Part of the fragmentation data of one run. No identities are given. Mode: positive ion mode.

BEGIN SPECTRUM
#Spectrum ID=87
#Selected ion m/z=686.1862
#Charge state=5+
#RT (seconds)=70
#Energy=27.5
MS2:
(239.1495,924)
(243.1228,440)
(269.1391,259)
(283.1759,999)
(287.1495,483)
(327.2024,802)
(331.1756,442)
(371.2265,653)
(375.2028,437)
(415.2562,573)
(419.2311,246)
(459.2807,620)
(463.2578,323)
(503.3093,324)
END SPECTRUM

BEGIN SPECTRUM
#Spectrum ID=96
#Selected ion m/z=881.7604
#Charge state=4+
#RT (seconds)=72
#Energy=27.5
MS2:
(365.1595,606)
(453.2123,618)
(497.2392,730)
(541.2629,626)
(585.2913,722)
(1302.2307,835)
(1302.7407,658)
(1303.2483,643)
(1392.7498,643)
(1436.7516,733)
(1480.8019,676)
(1481.8044,648)
(1524.8181,999)
(1568.8505,839)
END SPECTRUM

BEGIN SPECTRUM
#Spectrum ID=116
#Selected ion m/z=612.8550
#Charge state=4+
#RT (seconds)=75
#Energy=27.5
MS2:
(177.1122,82)
(481.2617,116)
(525.2889,114)
(569.3165,75)
(809.4460,110)
(831.4568,107)
(898.0025,369)
(898.5035,232)
(899.0013,999)
(899.5003,497)
(900.0023,159)
(1185.6310,76)
(1201.6714,401)
(1202.6836,186)
END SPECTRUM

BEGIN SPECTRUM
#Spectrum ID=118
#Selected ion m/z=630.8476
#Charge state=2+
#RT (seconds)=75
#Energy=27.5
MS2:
(87.0443,227)
(89.0599,999)
(111.0444,83)
(133.0864,546)
(177.1123,113)
(261.1317,88)
(393.2115,81)
(437.2368,126)
(481.2640,173)
(927.4992,111)
(979.5291,115)
(1023.5581,152)
(1067.5847,197)
(1111.6105,115)
END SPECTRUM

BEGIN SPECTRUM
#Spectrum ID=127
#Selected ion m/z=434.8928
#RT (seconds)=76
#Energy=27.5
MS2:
(80.9481,469)
(91.9511,378)
(96.9222,178)
(104.9924,193)
(117.1256,152)
(135.0035,296)
(148.0879,155)
(154.8109,149)
(158.9658,203)
(191.0419,190)
(259.0882,999)
(369.3188,137)
END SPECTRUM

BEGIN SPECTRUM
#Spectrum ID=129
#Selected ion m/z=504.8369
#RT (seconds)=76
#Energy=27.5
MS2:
(54.9806,201)
(89.0601,999)
(91.9536,301)
(96.9222,512)
(133.0867,351)
(135.0033,944)
(150.9768,431)
(191.0398,436)
(212.8390,219)
END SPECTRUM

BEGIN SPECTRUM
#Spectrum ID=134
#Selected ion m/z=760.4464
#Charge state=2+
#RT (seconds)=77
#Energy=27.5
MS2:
(133.0841,231)
(164.5330,60)
(164.6444,70)
(177.1128,59)
(1479.7996,177)
(1480.8005,838)
(1481.8007,999)
(1482.8005,175)
END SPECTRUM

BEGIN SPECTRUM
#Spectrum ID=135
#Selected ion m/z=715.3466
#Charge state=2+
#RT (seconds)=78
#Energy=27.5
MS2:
(154.6372,72)
(715.3519,239)
(1391.7451,999)
(1392.7412,141)
END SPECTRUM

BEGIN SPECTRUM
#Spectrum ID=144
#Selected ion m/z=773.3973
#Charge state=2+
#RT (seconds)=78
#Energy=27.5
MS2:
(167.5391,49)
(773.4066,529)
(1507.8490,999)
(1508.8512,214)
END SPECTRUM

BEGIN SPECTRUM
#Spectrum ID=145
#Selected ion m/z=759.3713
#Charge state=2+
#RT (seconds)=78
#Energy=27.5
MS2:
(164.4216,71)
(759.3797,296)
(1479.7966,999)
(1480.7968,138)
END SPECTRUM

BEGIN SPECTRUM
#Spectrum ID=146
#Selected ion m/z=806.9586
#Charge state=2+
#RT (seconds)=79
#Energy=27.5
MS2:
(133.0864,333)
(393.2107,144)
(437.2369,149)
(481.2631,205)
(525.2900,213)
(569.3157,183)
(1190.6610,819)
(1191.1578,999)
(1191.6505,230)
(1287.7195,200)
(1331.7484,220)
(1375.7704,282)
(1419.7950,234)
(1463.8220,145)
END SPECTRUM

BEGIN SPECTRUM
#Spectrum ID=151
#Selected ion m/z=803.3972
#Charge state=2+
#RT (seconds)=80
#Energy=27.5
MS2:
(174.2054,53)
(803.4065,417)
(1567.8505,999)
(1568.8457,171)
END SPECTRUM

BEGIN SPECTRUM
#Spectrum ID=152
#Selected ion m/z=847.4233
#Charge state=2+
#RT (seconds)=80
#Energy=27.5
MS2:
(183.9888,53)
(847.4344,599)
(1655.9031,999)
(1656.8843,181)
END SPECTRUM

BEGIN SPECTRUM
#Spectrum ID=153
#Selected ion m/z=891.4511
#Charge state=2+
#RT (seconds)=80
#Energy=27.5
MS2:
(193.7723,33)
(193.8839,56)
(891.4641,503)
(1743.9567,614)
(1744.9583,999)
(1745.9529,200)
END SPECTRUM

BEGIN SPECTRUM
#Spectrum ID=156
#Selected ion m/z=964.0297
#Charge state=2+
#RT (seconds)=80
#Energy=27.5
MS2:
(964.0400,999)
(1904.0861,14)
(1905.0609,17)
END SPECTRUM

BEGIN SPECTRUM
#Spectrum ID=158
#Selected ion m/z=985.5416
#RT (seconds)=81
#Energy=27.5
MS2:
(79.9531,8)
(87.0449,9)
(89.0602,25)
(91.9499,15)
(112.8958,9)
(114.8939,10)
(133.0862,11)
(150.9781,9)
(337.9436,9)
(437.2376,11)
(505.5417,11)
(778.7891,9)
(953.8078,11)
(985.5508,999)
END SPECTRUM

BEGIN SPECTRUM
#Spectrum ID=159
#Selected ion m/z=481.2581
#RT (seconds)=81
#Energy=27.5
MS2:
(89.0600,18)
(91.9502,14)
(150.0154,6)
(210.0510,5)
(218.0409,15)
(338.2569,6)
(481.2636,999)
END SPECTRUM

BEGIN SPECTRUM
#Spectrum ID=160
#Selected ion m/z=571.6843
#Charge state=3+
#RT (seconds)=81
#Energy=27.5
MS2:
(122.8967,304)
(133.0864,463)
(161.9506,393)
(180.8052,426)
(191.0400,668)
(198.2656,455)
(206.1073,416)
(218.0405,999)
(272.9185,425)
(477.5400,638)
(865.6870,592)
(1032.1282,618)
(1472.4965,618)
(1540.8864,662)
END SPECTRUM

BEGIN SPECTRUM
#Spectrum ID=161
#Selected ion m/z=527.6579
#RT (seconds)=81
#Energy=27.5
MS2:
(91.9483,879)
(91.9542,999)
(120.9459,394)
(139.9306,424)
(141.1344,381)
(164.0746,379)
(176.0663,479)
(234.0147,807)
END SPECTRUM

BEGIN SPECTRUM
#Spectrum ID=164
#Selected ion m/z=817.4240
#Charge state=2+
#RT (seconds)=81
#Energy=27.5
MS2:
(177.3226,53)
(817.4329,674)
(1595.9019,999)
(1596.8954,240)
END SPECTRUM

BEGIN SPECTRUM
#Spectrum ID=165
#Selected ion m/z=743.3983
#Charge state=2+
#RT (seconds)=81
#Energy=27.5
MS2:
(743.4060,999)
(1463.8262,32)
(1464.8276,7)
END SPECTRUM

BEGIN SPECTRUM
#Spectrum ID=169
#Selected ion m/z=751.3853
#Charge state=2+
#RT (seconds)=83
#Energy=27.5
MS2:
(133.0846,31)
(162.6471,68)
(751.3932,493)
(1463.8230,999)
(1464.8224,203)
END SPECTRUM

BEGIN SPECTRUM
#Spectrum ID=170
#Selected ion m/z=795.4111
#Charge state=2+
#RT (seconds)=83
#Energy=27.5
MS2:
(172.4308,51)
(795.4193,591)
(1551.8756,999)
(1552.8716,171)
END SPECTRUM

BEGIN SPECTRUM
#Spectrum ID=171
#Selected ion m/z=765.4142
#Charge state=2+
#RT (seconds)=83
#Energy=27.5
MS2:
(133.0863,5)
(765.4193,999)
(1507.8451,31)
END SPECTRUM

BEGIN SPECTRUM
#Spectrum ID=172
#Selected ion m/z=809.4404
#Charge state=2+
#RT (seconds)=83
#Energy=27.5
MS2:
(809.4459,999)
(1595.8979,28)
END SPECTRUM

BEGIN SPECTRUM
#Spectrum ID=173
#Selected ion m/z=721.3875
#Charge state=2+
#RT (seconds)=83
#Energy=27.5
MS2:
(133.0862,13)
(721.3930,999)
(1419.7977,30)
END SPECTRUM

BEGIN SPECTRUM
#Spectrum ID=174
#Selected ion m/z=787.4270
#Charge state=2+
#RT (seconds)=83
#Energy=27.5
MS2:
(787.4325,999)
(1551.8759,28)
END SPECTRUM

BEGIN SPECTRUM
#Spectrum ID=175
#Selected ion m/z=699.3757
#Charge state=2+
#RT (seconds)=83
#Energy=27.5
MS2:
(133.0863,18)
(699.3798,999)
(1375.7723,38)
(1376.7589,8)
END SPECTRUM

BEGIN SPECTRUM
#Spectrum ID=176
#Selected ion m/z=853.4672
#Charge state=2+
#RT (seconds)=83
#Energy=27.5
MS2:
(853.4724,999)
(1683.9619,34)
(1684.9592,35)
END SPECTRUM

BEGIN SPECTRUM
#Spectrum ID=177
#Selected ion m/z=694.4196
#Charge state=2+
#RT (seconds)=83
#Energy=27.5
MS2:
(111.0443,96)
(113.0603,74)
(131.0709,66)
(133.0864,999)
(137.0601,73)
(155.0708,104)
(177.1127,265)
(195.1230,64)
(239.1497,76)
(243.1228,57)
(283.1764,90)
(287.1500,58)
(1348.7234,89)
(1349.7266,96)
END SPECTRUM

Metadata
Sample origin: Mus musculus
MS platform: Thermo Q Exactive Orbitrap
Material: blood plasma
Medium: control diet
Treatment: vehicle
This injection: sample source: Plasma; diet: ctrl; chromatography: Reversed phase; Thermo Acclaim C30 (150 x 2.1mm,3um)
Title: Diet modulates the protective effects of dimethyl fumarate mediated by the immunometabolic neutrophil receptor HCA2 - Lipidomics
